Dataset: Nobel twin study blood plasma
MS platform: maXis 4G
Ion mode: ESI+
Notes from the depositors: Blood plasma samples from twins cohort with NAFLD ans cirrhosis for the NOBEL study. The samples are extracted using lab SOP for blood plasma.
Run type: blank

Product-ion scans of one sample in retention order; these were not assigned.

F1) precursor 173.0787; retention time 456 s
strong (>30%): 131.930 149.942 173.079
medium (5-30%): 97.067 108.909 109.975 113.943 128.948 132.936 150.015

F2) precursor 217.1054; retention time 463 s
strong (>30%): 217.107
medium (5-30%): 133.969 134.891 135.928 164.969 173.011 179.001 186.027 204.056 206.921

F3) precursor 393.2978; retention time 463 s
strong (>30%): 393.299
medium (5-30%): 100.994 183.037 243.932 244.976 250.980 266.966 327.058 335.063 376.999

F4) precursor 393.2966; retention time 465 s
strong (>30%): 393.302
medium (5-30%): 109.097 172.879 214.013 235.133 298.992 323.011 350.012 356.954 371.993

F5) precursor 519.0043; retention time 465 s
strong (>30%): 507.499
medium (5-30%): 229.925 244.836 318.887 335.050 345.020 376.832 377.667 478.127 498.493

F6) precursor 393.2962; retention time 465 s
strong (>30%): 393.302
medium (5-30%): 80.949 135.117 169.019 177.055 182.949 271.931 280.940 282.136 375.043

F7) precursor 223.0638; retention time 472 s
strong (>30%): 115.037 133.100 141.920 159.966 162.977 168.108 171.011 177.100 177.955 223.061

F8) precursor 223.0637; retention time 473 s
strong (>30%): 113.060 141.957 143.002 179.069 180.002 188.961 190.997 207.036 209.016 223.063

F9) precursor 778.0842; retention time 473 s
strong (>30%): 693.993
medium (5-30%): 121.063 248.922 249.000 275.052 336.876 435.947 474.924 668.905 736.035

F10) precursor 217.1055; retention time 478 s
strong (>30%): 217.104
medium (5-30%): 123.081 131.005 133.931 135.925 176.080 177.007 195.024 196.022 196.987

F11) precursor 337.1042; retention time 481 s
strong (>30%): 337.106
medium (5-30%): 147.975 149.033 192.936 203.008 230.950 268.052 288.997 290.987 294.006

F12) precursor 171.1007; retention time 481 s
strong (>30%): 171.100
medium (5-30%): 100.989 107.088 112.084 116.971 119.972 142.982 150.015 165.040 167.951
